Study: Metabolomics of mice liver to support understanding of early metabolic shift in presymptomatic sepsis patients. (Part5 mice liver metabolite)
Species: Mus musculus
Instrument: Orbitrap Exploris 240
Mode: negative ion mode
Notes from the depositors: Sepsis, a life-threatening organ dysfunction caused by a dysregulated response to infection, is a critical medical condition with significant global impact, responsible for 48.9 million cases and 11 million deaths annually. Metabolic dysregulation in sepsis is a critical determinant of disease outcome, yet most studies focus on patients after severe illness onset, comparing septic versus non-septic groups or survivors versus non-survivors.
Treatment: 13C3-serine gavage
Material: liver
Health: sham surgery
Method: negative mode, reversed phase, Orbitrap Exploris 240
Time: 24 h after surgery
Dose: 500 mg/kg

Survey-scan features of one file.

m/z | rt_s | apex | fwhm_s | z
240.855 | 268 | 5.3e4 | 7 | -
193.877 | 268 | 5.3e4 | 5 | -
197.808 | 268 | 5.2e4 | 3 | -
153.900 | 268 | 5.2e4 | 7 | -
168.836 | 268 | 5.0e4 | 6 | -
189.870 | 268 | 4.8e4 | 3 | -
275.880 | 268 | 4.5e4 | 6 | -
439.107 | 269 | 5.7e4 | 5 | -
371.119 | 269 | 4.5e4 | 3 | -
369.225 | 270 | 1.1e5 | 2 | -
232.931 | 270 | 2.2e5 | 4 | 1
633.127 | 270 | 1.9e5 | 3 | 1
188.941 | 270 | 1.6e5 | 4 | 1
111.009 | 270 | 1.5e5 | 2 | -
665.564 | 270 | 1.0e5 | 2 | -
332.146 | 270 | 9.8e4 | 4 | -
68.129 | 270 | 9.2e4 | 2 | -
143.952 | 270 | 8.7e4 | 3 | -
175.942 | 270 | 8.6e4 | 4 | -
185.947 | 270 | 8.5e4 | 3 | -
157.931 | 270 | 8.3e4 | 3 | -
764.989 | 270 | 8.1e4 | 3 | 1
649.094 | 270 | 6.8e4 | 3 | -
205.035 | 270 | 6.7e4 | 2 | -
693.025 | 270 | 6.5e4 | 3 | -
687.046 | 270 | 5.7e4 | 3 | -
186.934 | 270 | 5.7e4 | 3 | -
711.071 | 270 | 5.6e4 | 3 | -
673.073 | 270 | 5.5e4 | 3 | -
243.099 | 270 | 5.2e4 | 13 | -
247.093 | 271 | 2.1e5 | 2 | -
664.056 | 271 | 1.9e5 | 3 | -
103.040 | 271 | 1.7e5 | 3 | -
260.125 | 271 | 1.6e5 | 3 | -
343.995 | 271 | 1.6e5 | 4 | 1
229.937 | 271 | 9.3e4 | 4 | -
582.348 | 271 | 8.6e4 | 3 | -
211.109 | 271 | 6.8e4 | 22 | 1
299.919 | 271 | 5.9e4 | 4 | -
650.098 | 271 | 4.9e4 | 3 | -
141.936 | 271 | 4.8e4 | 3 | -
189.940 | 271 | 4.5e4 | 4 | -
142.944 | 271 | 4.4e4 | 3 | -
369.099 | 272 | 3.1e5 | 3 | 1
247.962 | 272 | 1.3e5 | 3 | -
375.182 | 272 | 1.6e5 | 3 | -
237.934 | 272 | 9.9e4 | 3 | -
227.905 | 272 | 8.0e4 | 3 | -
229.902 | 272 | 4.7e4 | 5 | -
521.284 | 273 | 1.9e5 | 3 | 1
344.031 | 273 | 8.1e4 | 2 | -
345.039 | 273 | 7.5e4 | 2 | -
334.002 | 273 | 4.8e4 | 2 | -
296.956 | 274 | 2.8e5 | 3 | -
315.204 | 274 | 2.3e5 | 3 | -
313.959 | 274 | 1.9e5 | 3 | -
108.020 | 274 | 1.7e5 | 3 | -
402.984 | 274 | 1.1e5 | 3 | -
286.928 | 274 | 1.1e5 | 3 | -
276.899 | 274 | 1.0e5 | 3 | -
152.023 | 274 | 9.2e4 | 3 | -
337.960 | 274 | 8.1e4 | 3 | -
303.930 | 274 | 7.5e4 | 3 | -
278.896 | 274 | 6.8e4 | 3 | -
250.951 | 274 | 6.8e4 | 3 | -
414.283 | 274 | 6.4e4 | 3 | -
364.981 | 274 | 5.8e4 | 3 | -
341.954 | 274 | 5.7e4 | 3 | -
150.018 | 274 | 4.9e4 | 3 | -
318.938 | 274 | 4.9e4 | 3 | -
396.881 | 274 | 4.6e4 | 3 | -
279.954 | 274 | 4.5e4 | 3 | -
227.894 | 274 | 3.1e5 | 4 | -
217.866 | 274 | 2.7e5 | 5 | -
127.870 | 274 | 2.2e5 | 5 | -
248.925 | 274 | 1.8e5 | 4 | -
197.902 | 274 | 1.6e5 | 4 | -
250.922 | 274 | 1.5e5 | 4 | -
281.114 | 276 | 3.5e5 | 3 | 1
295.094 | 276 | 2.6e5 | 3 | -
356.000 | 276 | 1.3e5 | 2 | -
357.997 | 276 | 1.0e5 | 2 | -
376.057 | 276 | 6.2e4 | 3 | -
359.031 | 276 | 3.1e5 | 3 | 1
540.044 | 276 | 3.0e5 | 2 | -
403.904 | 276 | 2.9e5 | 3 | -
405.901 | 276 | 2.5e5 | 3 | 1
407.052 | 276 | 2.5e5 | 3 | 1
576.021 | 276 | 1.9e5 | 2 | 1
302.045 | 276 | 1.7e5 | 3 | -
162.982 | 276 | 1.6e5 | 8 | -
111.020 | 276 | 1.6e5 | 2 | -
383.990 | 276 | 1.5e5 | 2 | -
488.918 | 276 | 1.5e5 | 3 | -
371.921 | 276 | 1.4e5 | 3 | -
187.109 | 276 | 1.2e5 | 3 | -
331.037 | 276 | 1.0e5 | 3 | -
390.933 | 276 | 9.8e4 | 4 | 1
110.025 | 276 | 8.3e4 | 2 | -
246.072 | 276 | 8.2e4 | 2 | -
331.060 | 276 | 6.8e4 | 3 | -
375.961 | 276 | 6.7e4 | 3 | -
203.082 | 276 | 6.1e4 | 3 | -
344.988 | 276 | 6.0e4 | 2 | -
153.030 | 276 | 5.8e4 | 3 | -
427.938 | 276 | 5.5e4 | 3 | -
410.974 | 276 | 5.3e4 | 3 | -
152.035 | 276 | 4.8e4 | 3 | -
400.962 | 276 | 4.6e4 | 3 | -
102.949 | 277 | 2.9e5 | 3 | -
332.959 | 277 | 8.9e4 | 3 | -
360.141 | 277 | 7.9e4 | 3 | -
487.909 | 277 | 6.4e4 | 3 | -
490.918 | 277 | 4.8e4 | 3 | -
136.863 | 278 | 1.4e5 | 27 | -
275.089 | 278 | 1.3e5 | 2 | -
455.972 | 278 | 5.7e4 | 4 | -
103.040 | 278 | 1.5e5 | 4 | -
276.102 | 279 | 1.6e5 | 3 | -
344.031 | 279 | 7.2e4 | 3 | -
336.168 | 280 | 7.1e4 | 3 | -
345.039 | 280 | 6.9e4 | 3 | -
319.067 | 280 | 6.8e4 | 3 | -
440.038 | 280 | 5.1e4 | 3 | -
403.068 | 280 | 2.3e5 | 3 | -
136.910 | 280 | 2.2e5 | 24 | -
393.040 | 280 | 1.8e5 | 2 | -
383.011 | 280 | 1.2e5 | 3 | -
358.071 | 280 | 1.1e5 | 3 | -
179.936 | 280 | 8.5e4 | 24 | -
360.071 | 280 | 8.1e4 | 2 | -
493.242 | 280 | 6.3e4 | 2 | -
259.094 | 280 | 6.2e4 | 3 | -
134.988 | 281 | 9.3e4 | 62 | -
504.001 | 281 | 4.9e4 | 3 | -
143.935 | 282 | 8.1e4 | 24 | -
245.060 | 282 | 6.6e4 | 3 | -
263.071 | 282 | 6.5e4 | 3 | -
332.146 | 282 | 5.0e4 | 2 | -
158.908 | 282 | 4.5e4 | 7 | -
580.274 | 282 | 1.2e5 | 3 | 1
465.787 | 282 | 7.3e4 | 24 | 1
494.790 | 282 | 7.0e4 | 26 | -
227.905 | 282 | 4.8e4 | 4 | -
102.949 | 283 | 3.3e5 | 23 | 1
155.874 | 283 | 3.1e5 | 23 | -
258.182 | 283 | 2.7e5 | 3 | -
336.859 | 283 | 2.7e5 | 25 | 1
304.151 | 283 | 1.6e5 | 3 | 1
231.871 | 283 | 9.8e4 | 25 | -
257.914 | 283 | 8.4e4 | 25 | -
453.786 | 283 | 5.4e4 | 25 | -
482.790 | 283 | 5.0e4 | 27 | 1
159.869 | 283 | 4.9e4 | 19 | -
134.865 | 284 | 3.2e5 | 27 | -
157.872 | 284 | 1.9e5 | 24 | -
256.955 | 284 | 1.3e5 | 59 | -
201.088 | 284 | 8.4e4 | 3 | -
126.881 | 284 | 2.4e5 | 16 | -
249.091 | 284 | 2.1e5 | 3 | -
128.878 | 284 | 1.5e5 | 24 | -
172.868 | 284 | 1.4e5 | 24 | -
197.890 | 284 | 7.6e4 | 24 | -
153.900 | 284 | 7.6e4 | 15 | -
193.877 | 284 | 7.1e4 | 24 | -
149.887 | 284 | 6.7e4 | 24 | -
172.830 | 284 | 6.1e4 | 27 | -
92.920 | 284 | 5.4e4 | 16 | -
207.976 | 284 | 5.0e4 | 30 | -
187.109 | 285 | 2.8e5 | 3 | -
368.025 | 285 | 1.7e5 | 2 | -
187.861 | 285 | 1.6e5 | 15 | -
331.060 | 285 | 1.4e5 | 3 | -
333.060 | 285 | 8.0e4 | 2 | -
320.023 | 285 | 7.0e4 | 2 | -
316.152 | 286 | 5.9e4 | 4 | -
183.848 | 286 | 1.6e5 | 16 | -
238.858 | 286 | 1.0e5 | 24 | -
189.858 | 286 | 1.0e5 | 26 | -
240.855 | 286 | 6.6e4 | 10 | -
301.131 | 287 | 2.0e5 | 3 | 1
231.099 | 287 | 1.5e5 | 3 | -
274.141 | 288 | 6.4e4 | 3 | -
461.909 | 289 | 9.6e4 | 3 | 1
436.969 | 289 | 6.4e4 | 3 | -
471.938 | 289 | 4.4e4 | 3 | -
265.851 | 289 | 5.3e4 | 24 | -
286.188 | 290 | 2.9e5 | 3 | 1
210.885 | 290 | 5.0e4 | 23 | -
309.109 | 291 | 2.2e5 | 3 | -
277.086 | 291 | 1.2e5 | 4 | -
275.880 | 291 | 5.2e4 | 24 | -
236.079 | 291 | 4.7e4 | 3 | -
197.902 | 293 | 2.8e5 | 23 | -
211.918 | 293 | 1.7e5 | 22 | -
199.899 | 293 | 1.0e5 | 22 | -
511.793 | 293 | 9.6e4 | 24 | 1
236.930 | 293 | 8.5e4 | 25 | -
248.904 | 293 | 8.3e4 | 15 | -
133.907 | 293 | 7.9e4 | 23 | -
144.923 | 293 | 7.5e4 | 12 | -
345.178 | 293 | 7.0e4 | 4 | -
303.913 | 293 | 6.5e4 | 23 | -
123.878 | 293 | 6.0e4 | 13 | -
283.856 | 293 | 5.8e4 | 9 | -
91.912 | 293 | 5.7e4 | 23 | -
252.916 | 293 | 5.7e4 | 13 | -
656.715 | 293 | 5.4e4 | 10 | -
275.918 | 293 | 4.9e4 | 21 | -
229.902 | 293 | 4.5e4 | 13 | -
219.845 | 293 | 2.4e5 | 24 | -
161.850 | 293 | 1.6e5 | 11 | -
163.847 | 293 | 1.5e5 | 8 | -
209.834 | 293 | 1.3e5 | 15 | -
123.902 | 293 | 1.2e5 | 23 | -
238.875 | 293 | 1.2e5 | 10 | -
219.863 | 293 | 1.2e5 | 21 | -
197.808 | 293 | 1.1e5 | 21 | -
129.867 | 293 | 1.0e5 | 17 | -
167.928 | 293 | 1.0e5 | 21 | -
187.873 | 293 | 9.6e4 | 10 | -
153.912 | 293 | 9.4e4 | 23 | -
257.819 | 293 | 9.4e4 | 23 | -
148.879 | 293 | 8.8e4 | 10 | -
195.811 | 293 | 8.7e4 | 21 | -
293.885 | 293 | 8.6e4 | 7 | -
255.822 | 293 | 8.5e4 | 24 | -
223.902 | 293 | 8.1e4 | 23 | -
189.870 | 293 | 7.6e4 | 8 | -
173.926 | 293 | 7.3e4 | 17 | -
213.873 | 293 | 7.0e4 | 20 | -
228.846 | 293 | 6.4e4 | 12 | -
265.890 | 293 | 6.2e4 | 7 | -
201.889 | 293 | 5.8e4 | 13 | -
165.844 | 293 | 5.4e4 | 10 | -
352.854 | 293 | 4.8e4 | 13 | -
285.853 | 293 | 4.8e4 | 6 | -
199.805 | 293 | 4.5e4 | 22 | -
451.121 | 294 | 8.7e4 | 4 | 1
162.042 | 295 | 9.2e4 | 2 | -
519.109 | 295 | 8.3e4 | 4 | 1
441.092 | 295 | 6.8e4 | 3 | -
468.111 | 295 | 6.6e4 | 3 | -
568.139 | 296 | 3.2e5 | 3 | 1
351.932 | 296 | 2.8e5 | 3 | -
227.067 | 296 | 2.4e5 | 2 | -
353.929 | 296 | 1.7e5 | 2 | -
263.044 | 296 | 1.6e5 | 2 | -
363.957 | 296 | 1.1e5 | 2 | -
273.073 | 296 | 1.1e5 | 2 | -
358.047 | 296 | 8.0e4 | 3 | -
387.225 | 296 | 6.7e4 | 3 | -
359.055 | 296 | 6.5e4 | 3 | -
377.966 | 296 | 4.8e4 | 3 | -
251.104 | 297 | 3.5e5 | 3 | -
170.871 | 297 | 2.2e5 | 24 | -
710.469 | 297 | 1.6e5 | 3 | 1
396.026 | 297 | 8.8e4 | 3 | -
385.997 | 297 | 8.8e4 | 3 | -
375.969 | 297 | 8.7e4 | 3 | -
182.897 | 297 | 7.6e4 | 25 | -
229.874 | 298 | 2.5e5 | 25 | -
221.842 | 298 | 1.6e5 | 23 | -
326.830 | 298 | 1.3e5 | 24 | 1
168.836 | 298 | 6.7e4 | 26 | -
213.915 | 298 | 4.9e4 | 20 | -
387.189 | 298 | 4.5e4 | 3 | -
180.900 | 298 | 2.3e5 | 24 | -
248.887 | 298 | 8.6e4 | 24 | -
237.934 | 298 | 6.4e4 | 22 | -
227.905 | 298 | 6.0e4 | 14 | -
207.919 | 298 | 4.8e4 | 24 | -
665.344 | 299 | 1.5e5 | 3 | 2
138.907 | 299 | 7.2e4 | 25 | -
289.104 | 300 | 1.8e5 | 3 | -
382.010 | 300 | 1.5e5 | 3 | -
371.981 | 300 | 1.0e5 | 3 | -
361.952 | 300 | 8.7e4 | 3 | -
476.094 | 300 | 8.2e4 | 3 | -
258.916 | 300 | 5.7e4 | 24 | -
308.864 | 300 | 5.2e4 | 25 | -
247.962 | 300 | 5.2e4 | 25 | -
210.950 | 300 | 4.9e4 | 58 | -
163.929 | 300 | 4.4e4 | 24 | -
325.989 | 300 | 3.2e5 | 3 | -
327.986 | 300 | 2.2e5 | 3 | -
338.015 | 300 | 1.2e5 | 3 | -
301.049 | 300 | 7.6e4 | 3 | -
290.013 | 300 | 6.8e4 | 3 | -
326.997 | 300 | 5.3e4 | 3 | -
286.188 | 301 | 2.1e5 | 3 | -
465.103 | 302 | 2.9e5 | 3 | -
492.123 | 302 | 2.9e5 | 3 | -
245.096 | 302 | 1.3e5 | 3 | -
359.055 | 302 | 8.0e4 | 3 | -
396.141 | 302 | 2.9e5 | 3 | -
697.207 | 302 | 2.1e5 | 2 | -
756.485 | 302 | 1.5e5 | 3 | -
348.018 | 302 | 1.0e5 | 3 | -
358.047 | 302 | 7.4e4 | 3 | -
571.131 | 303 | 3.1e5 | 3 | -
589.073 | 303 | 2.7e5 | 3 | -
557.137 | 303 | 1.9e5 | 3 | -
135.032 | 303 | 1.7e5 | 3 | -
635.080 | 303 | 1.6e5 | 2 | -
649.148 | 303 | 1.6e5 | 3 | -
335.061 | 303 | 1.5e5 | 3 | -
588.066 | 303 | 1.4e5 | 3 | -
326.057 | 303 | 1.4e5 | 3 | -
431.063 | 303 | 1.3e5 | 3 | -
188.941 | 303 | 1.2e5 | 7 | 1
205.035 | 303 | 9.4e4 | 3 | -
339.838 | 303 | 8.6e4 | 37 | -
427.915 | 303 | 8.2e4 | 4 | -
383.043 | 303 | 7.6e4 | 3 | -
408.002 | 303 | 7.5e4 | 3 | -
157.931 | 303 | 6.6e4 | 6 | -
229.937 | 303 | 6.6e4 | 9 | -
363.134 | 303 | 6.5e4 | 3 | -
143.952 | 303 | 6.0e4 | 8 | -
397.031 | 303 | 5.7e4 | 3 | -
186.934 | 303 | 5.2e4 | 5 | -
203.087 | 303 | 5.2e4 | 3 | -
135.029 | 303 | 5.2e4 | 3 | -
201.071 | 303 | 4.8e4 | 3 | -
145.051 | 304 | 1.8e5 | 3 | -
366.998 | 304 | 1.2e5 | 3 | -
512.929 | 304 | 7.2e4 | 4 | -
429.912 | 304 | 7.2e4 | 4 | -
459.997 | 304 | 6.7e4 | 3 | -
625.050 | 304 | 6.4e4 | 3 | -
414.945 | 304 | 4.8e4 | 4 | -
401.967 | 304 | 2.3e5 | 5 | 1
415.231 | 304 | 5.6e4 | 4 | -
272.162 | 305 | 3.2e5 | 3 | -
102.949 | 305 | 2.9e5 | 4 | -
332.147 | 305 | 4.4e4 | 5 | -
679.080 | 306 | 1.7e5 | 3 | 1
647.143 | 306 | 9.9e4 | 3 | 1
629.172 | 306 | 9.7e4 | 3 | -
724.078 | 306 | 5.6e4 | 3 | -
267.098 | 306 | 1.9e5 | 4 | -
220.065 | 306 | 6.9e4 | 3 | -
345.178 | 306 | 6.7e4 | 3 | -
282.084 | 306 | 6.5e4 | 3 | -
357.251 | 306 | 4.8e4 | 5 | -
324.168 | 307 | 2.0e5 | 3 | -
332.031 | 307 | 1.3e5 | 3 | -
432.124 | 307 | 1.3e5 | 3 | -
311.974 | 307 | 1.3e5 | 2 | -
329.183 | 307 | 1.1e5 | 3 | -
322.003 | 307 | 1.1e5 | 3 | -
506.274 | 308 | 2.8e5 | 3 | 1
330.167 | 308 | 1.8e5 | 3 | -
338.015 | 308 | 1.7e5 | 3 | -
202.072 | 308 | 1.6e5 | 3 | -
300.042 | 308 | 8.4e4 | 3 | -
301.050 | 308 | 7.6e4 | 3 | -
354.107 | 308 | 7.4e4 | 3 | -
361.155 | 308 | 1.6e5 | 3 | -
428.216 | 308 | 4.4e4 | 3 | -
278.115 | 309 | 2.3e5 | 3 | -
294.110 | 309 | 1.5e5 | 3 | -
536.113 | 309 | 1.2e5 | 3 | -
237.088 | 309 | 8.7e4 | 3 | -
316.152 | 310 | 9.9e4 | 3 | -
219.863 | 310 | 8.7e4 | 11 | -
257.819 | 310 | 8.0e4 | 24 | -
456.283 | 310 | 7.3e4 | 3 | -
199.899 | 310 | 7.0e4 | 14 | -
187.873 | 310 | 6.1e4 | 13 | -
303.913 | 310 | 5.7e4 | 13 | -
153.913 | 310 | 5.7e4 | 13 | -
207.837 | 310 | 2.3e5 | 12 | -
307.856 | 310 | 1.3e5 | 26 | -
161.850 | 310 | 9.3e4 | 12 | -
163.847 | 310 | 8.6e4 | 12 | -
511.793 | 310 | 7.6e4 | 26 | -
129.867 | 310 | 7.0e4 | 12 | -
148.879 | 310 | 5.5e4 | 12 | -
251.079 | 311 | 3.4e5 | 3 | -
138.056 | 311 | 1.6e5 | 3 | -
385.973 | 311 | 1.1e5 | 3 | -
375.943 | 311 | 1.0e5 | 3 | -
396.001 | 311 | 1.0e5 | 3 | -
316.940 | 311 | 6.7e4 | 3 | -
306.911 | 311 | 5.8e4 | 3 | -
377.941 | 311 | 5.2e4 | 3 | -
396.026 | 311 | 4.9e4 | 5 | -
308.908 | 311 | 4.6e4 | 3 | -
593.769 | 312 | 6.7e4 | 3 | -
465.787 | 312 | 6.4e4 | 26 | -
485.285 | 312 | 6.3e4 | 3 | -
343.198 | 312 | 5.7e4 | 3 | -
533.204 | 312 | 3.1e5 | 3 | -
134.865 | 312 | 2.7e5 | 16 | -
357.225 | 312 | 1.0e5 | 3 | -
238.875 | 312 | 6.9e4 | 11 | -
373.173 | 312 | 5.3e4 | 3 | -
386.205 | 312 | 4.7e4 | 3 | -
